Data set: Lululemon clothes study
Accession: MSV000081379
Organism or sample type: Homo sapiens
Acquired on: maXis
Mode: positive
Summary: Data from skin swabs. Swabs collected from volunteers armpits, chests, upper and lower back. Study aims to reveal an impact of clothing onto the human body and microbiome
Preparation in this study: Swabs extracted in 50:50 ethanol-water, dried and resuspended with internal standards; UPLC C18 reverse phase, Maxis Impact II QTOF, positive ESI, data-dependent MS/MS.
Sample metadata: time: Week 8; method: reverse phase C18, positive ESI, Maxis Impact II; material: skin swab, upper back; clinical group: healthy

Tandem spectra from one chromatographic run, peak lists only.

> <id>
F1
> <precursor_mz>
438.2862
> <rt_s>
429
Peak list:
(83.0842, 13)
(88.0464, 14)
(89.0594, 23)
(91.0692, 12)
(149.1274, 14)
(189.1030, 14)
(221.1378, 15)
(232.1301, 18)
(329.1888, 19)
(329.6984, 12)
(376.2047, 19)
(419.2205, 21)
(427.7817, 14)
(438.2882, 100)

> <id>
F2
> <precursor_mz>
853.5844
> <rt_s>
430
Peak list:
(113.1314, 2)
(125.1392, 2)
(198.2257, 2)
(313.1404, 1)
(350.4342, 2)
(509.2339, 2)
(722.8464, 2)
(764.5460, 2)
(835.6688, 2)
(849.6365, 3)
(850.6396, 5)
(851.0755, 2)
(851.6826, 1)
(853.5852, 100)

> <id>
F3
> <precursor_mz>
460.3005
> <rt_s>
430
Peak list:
(89.0564, 36)
(177.1022, 29)
(205.0377, 30)
(252.0401, 27)
(285.2763, 27)
(291.0945, 43)
(330.2264, 33)
(388.2151, 51)
(449.2569, 37)
(449.3034, 29)
(449.8072, 65)
(457.3255, 37)
(457.8367, 34)
(460.3024, 100)

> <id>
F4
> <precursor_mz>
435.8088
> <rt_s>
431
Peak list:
(84.9075, 42)
(85.0268, 41)
(85.1058, 44)
(89.0602, 95)
(97.1029, 43)
(99.1188, 52)
(128.1512, 44)
(133.0837, 54)
(177.1096, 61)
(285.2831, 46)
(325.1470, 44)
(329.1862, 82)
(333.1844, 43)
(427.2983, 100)

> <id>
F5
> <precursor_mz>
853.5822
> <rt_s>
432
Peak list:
(115.0757, 18)
(121.9672, 22)
(155.0335, 24)
(447.2585, 17)
(517.3281, 19)
(532.2826, 17)
(675.9932, 17)
(722.5178, 20)
(807.9797, 17)
(808.0095, 19)
(809.0042, 16)
(850.6293, 19)
(851.0351, 16)
(853.5802, 100)

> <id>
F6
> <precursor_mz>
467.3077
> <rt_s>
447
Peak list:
(89.0608, 14)
(117.0893, 9)
(133.0871, 10)
(177.1075, 12)
(178.1164, 6)
(188.1048, 6)
(221.1408, 7)
(254.1468, 7)
(351.2194, 6)
(351.7002, 10)
(456.8211, 6)
(464.7361, 7)
(465.3361, 9)
(467.3084, 100)

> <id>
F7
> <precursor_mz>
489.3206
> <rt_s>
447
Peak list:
(131.0692, 14)
(177.1102, 13)
(210.1151, 10)
(211.2175, 12)
(232.1392, 10)
(239.1426, 9)
(377.2909, 10)
(392.2122, 12)
(421.2414, 10)
(427.3617, 10)
(478.8603, 13)
(486.8188, 17)
(487.3301, 10)
(489.3196, 100)

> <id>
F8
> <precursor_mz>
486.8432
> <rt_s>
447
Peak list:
(133.1039, 65)
(153.0833, 100)
(177.1111, 65)
(302.2317, 67)
(370.7321, 65)
(373.2277, 82)
(373.7174, 73)
(413.2885, 84)
(421.2427, 71)
(433.6672, 75)
(439.7390, 63)
(464.2382, 63)
(475.8871, 76)
(479.2992, 78)

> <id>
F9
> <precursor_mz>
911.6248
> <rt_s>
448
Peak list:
(154.1743, 4)
(177.1128, 6)
(178.1160, 3)
(391.1835, 4)
(667.6692, 3)
(764.6071, 3)
(811.5460, 3)
(850.3674, 3)
(867.5970, 3)
(906.7222, 4)
(907.6768, 8)
(908.6095, 3)
(908.6797, 6)
(911.6269, 100)

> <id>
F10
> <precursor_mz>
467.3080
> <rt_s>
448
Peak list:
(85.1021, 9)
(108.0987, 9)
(166.0870, 9)
(188.0965, 9)
(232.1270, 9)
(351.1967, 15)
(351.2250, 11)
(351.7042, 9)
(437.2415, 22)
(456.8255, 9)
(457.3163, 14)
(457.8381, 10)
(465.4660, 12)
(467.3089, 100)

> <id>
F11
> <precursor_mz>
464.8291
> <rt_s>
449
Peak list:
(89.0564, 36)
(211.2319, 46)
(239.1487, 42)
(243.1504, 41)
(254.1438, 37)
(255.2721, 41)
(256.9102, 36)
(299.2890, 40)
(351.2027, 52)
(388.8080, 38)
(399.2717, 42)
(427.9669, 40)
(454.3281, 42)
(456.3169, 100)

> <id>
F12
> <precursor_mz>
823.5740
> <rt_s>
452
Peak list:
(117.0926, 4)
(177.1101, 3)
(223.1287, 3)
(271.1568, 5)
(385.2897, 3)
(415.3436, 3)
(462.9217, 3)
(529.6807, 3)
(697.9376, 3)
(790.4778, 3)
(807.3813, 3)
(819.6148, 4)
(820.5440, 3)
(823.5778, 100)

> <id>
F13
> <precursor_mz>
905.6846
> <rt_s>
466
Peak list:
(115.0950, 16)
(115.1099, 27)
(117.0926, 16)
(173.1528, 37)
(174.1542, 15)
(231.1939, 16)
(289.2360, 14)
(427.2999, 17)
(620.6705, 14)
(686.4424, 16)
(821.4073, 16)
(857.2687, 19)
(888.6406, 16)
(905.6976, 100)

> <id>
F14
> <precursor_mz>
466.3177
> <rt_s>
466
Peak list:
(81.0296, 15)
(101.0974, 20)
(115.1125, 22)
(117.0952, 21)
(175.1253, 16)
(291.2281, 17)
(311.2229, 16)
(368.7713, 15)
(384.3287, 21)
(407.1937, 18)
(445.2897, 16)
(449.2234, 23)
(464.3110, 24)
(466.3185, 100)

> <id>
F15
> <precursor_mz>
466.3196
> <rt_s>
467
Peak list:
(115.1060, 27)
(133.1015, 26)
(168.8135, 26)
(173.1528, 16)
(213.1146, 26)
(232.1998, 22)
(365.2385, 20)
(371.2383, 15)
(383.2324, 15)
(403.7050, 19)
(449.3795, 16)
(450.3933, 21)
(463.8048, 27)
(466.3187, 100)

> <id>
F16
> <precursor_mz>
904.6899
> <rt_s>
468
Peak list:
(101.0935, 60)
(115.1100, 45)
(174.1885, 52)
(231.1942, 42)
(289.2426, 47)
(291.2138, 42)
(486.2656, 43)
(543.2419, 43)
(595.0233, 45)
(650.8168, 43)
(676.3840, 45)
(681.1262, 43)
(877.3505, 48)
(904.7015, 100)

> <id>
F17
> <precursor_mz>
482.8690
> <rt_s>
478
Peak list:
(99.1031, 28)
(115.1119, 42)
(117.0922, 100)
(145.1250, 39)
(169.2072, 29)
(173.1521, 62)
(175.1329, 85)
(192.1607, 29)
(231.1958, 47)
(233.1767, 69)
(249.1904, 30)
(291.2201, 32)
(311.2196, 39)
(445.3153, 30)

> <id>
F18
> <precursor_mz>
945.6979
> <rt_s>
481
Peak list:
(115.1116, 100)
(173.1530, 77)
(174.1544, 20)
(175.1282, 20)
(191.1628, 34)
(231.1755, 26)
(307.2659, 23)
(378.1040, 24)
(407.2987, 19)
(447.7099, 22)
(483.6739, 23)
(637.9162, 28)
(882.8038, 20)
(943.9957, 55)

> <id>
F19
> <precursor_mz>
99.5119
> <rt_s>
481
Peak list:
(99.6808, 100)

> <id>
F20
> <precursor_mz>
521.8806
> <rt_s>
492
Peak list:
(115.1113, 66)
(157.1277, 19)
(159.1420, 20)
(173.1544, 100)
(212.1507, 25)
(214.1595, 26)
(215.1606, 25)
(231.1911, 24)
(233.1843, 20)
(289.2480, 25)
(477.1503, 21)
(494.0785, 24)
(513.3671, 40)
(520.3544, 27)

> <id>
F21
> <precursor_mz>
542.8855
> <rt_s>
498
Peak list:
(81.0222, 26)
(99.0793, 35)
(115.1106, 59)
(116.1156, 67)
(117.0899, 71)
(159.1394, 29)
(173.1529, 100)
(175.1341, 49)
(231.1966, 47)
(233.1720, 28)
(243.1779, 28)
(250.1942, 26)
(329.2214, 27)
(429.2924, 26)

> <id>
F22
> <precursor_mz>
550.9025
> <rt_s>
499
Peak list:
(81.0325, 32)
(115.0737, 32)
(115.1117, 100)
(157.1235, 26)
(173.1540, 97)
(174.1566, 29)
(214.1576, 39)
(231.1960, 41)
(233.1737, 57)
(311.2090, 38)
(371.2423, 26)
(388.8004, 25)
(542.3918, 43)
(550.8997, 43)

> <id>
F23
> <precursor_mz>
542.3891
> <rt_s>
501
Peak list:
(81.0327, 46)
(101.0952, 15)
(115.1117, 100)
(116.1160, 28)
(117.0911, 62)
(135.1034, 18)
(173.1545, 90)
(175.1308, 38)
(191.1638, 19)
(231.1986, 43)
(233.1758, 43)
(289.2388, 15)
(291.2183, 30)
(427.3032, 17)

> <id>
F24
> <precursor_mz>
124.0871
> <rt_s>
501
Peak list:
(105.9520, 12)
(124.0873, 100)

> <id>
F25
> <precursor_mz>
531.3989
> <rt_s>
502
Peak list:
(101.0875, 31)
(115.1133, 39)
(117.0899, 60)
(135.1172, 21)
(146.8478, 25)
(173.1532, 57)
(175.1324, 100)
(176.1362, 22)
(231.1542, 22)
(233.1386, 25)
(233.1739, 28)
(251.1243, 21)
(349.2351, 21)
(523.5981, 41)

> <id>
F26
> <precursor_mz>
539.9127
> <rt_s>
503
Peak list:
(81.0270, 25)
(115.1117, 47)
(117.0916, 33)
(157.1234, 26)
(173.1523, 100)
(174.1585, 31)
(175.1317, 56)
(183.1451, 26)
(231.1958, 40)
(233.1414, 22)
(233.1735, 31)
(234.1759, 40)
(289.2356, 25)
(291.2203, 24)

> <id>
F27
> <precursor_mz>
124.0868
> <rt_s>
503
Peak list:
(123.5360, 6)
(123.9436, 8)
(124.0850, 100)
(124.5541, 9)

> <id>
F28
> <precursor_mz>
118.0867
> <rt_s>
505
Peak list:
(118.0864, 100)
(118.1207, 11)

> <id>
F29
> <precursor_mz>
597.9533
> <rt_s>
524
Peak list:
(81.0310, 30)
(101.0978, 24)
(115.0750, 27)
(115.1103, 77)
(117.0907, 52)
(173.1519, 100)
(175.1334, 44)
(233.1713, 44)
(251.1905, 21)
(291.2191, 22)
(307.2467, 28)
(429.2814, 19)
(445.2810, 20)
(563.3828, 22)

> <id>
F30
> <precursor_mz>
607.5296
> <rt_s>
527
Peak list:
(106.9712, 20)
(137.1060, 26)
(231.1996, 15)
(257.0667, 16)
(272.1975, 15)
(282.2941, 17)
(410.9397, 15)
(437.2911, 20)
(438.2910, 35)
(546.3746, 16)
(554.3683, 15)
(603.4224, 16)
(605.6013, 17)
(607.5225, 100)
